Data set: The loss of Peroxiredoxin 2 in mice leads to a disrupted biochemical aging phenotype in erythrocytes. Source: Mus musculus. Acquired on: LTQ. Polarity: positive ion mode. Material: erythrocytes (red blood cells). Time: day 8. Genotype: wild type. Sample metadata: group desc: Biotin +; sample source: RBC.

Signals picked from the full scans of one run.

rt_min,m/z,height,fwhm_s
4.76,629.4,2.9e5,2
4.76,621.5,1.9e5,2
4.76,622.6,1.4e5,1
4.76,782.3,1.2e5,2
4.76,626.1,8.6e4,2
4.77,628.2,8.9e4,4
4.77,528.3,7.4e4,2
4.77,534.8,7.3e4,2
4.77,638.3,3.1e5,2
4.77,639.2,2.4e5,1
4.77,634.7,1.5e5,2
4.77,793.3,1.1e5,2
4.77,636.7,8.2e4,2
4.77,805.1,7.1e4,2
4.78,648.0,2.6e5,2
4.78,815.4,1.5e5,2
4.78,542.6,1.3e5,2
4.78,643.5,1.3e5,2
4.78,550.4,1.1e5,2
4.78,171.2,1.0e5,2
4.78,805.6,9.8e4,2
4.79,655.9,4.2e5,2
4.79,661.2,1.9e5,2
4.79,657.8,1.9e5,2
4.79,826.2,1.9e5,2
4.79,649.0,1.8e5,2
4.79,557.6,1.8e5,2
4.79,666.6,1.7e5,2
4.79,549.6,1.6e5,2
4.79,652.4,1.2e5,2
4.79,653.3,9.8e4,2
4.79,158.2,9.1e4,2
4.79,542.2,8.5e4,2
4.79,651.0,7.5e4,2
4.79,664.7,4.3e5,2
4.79,674.4,3.5e5,2
4.79,564.9,3.1e5,2
4.79,556.9,2.9e5,2
4.79,564.2,2.4e5,2
4.79,837.2,1.9e5,2
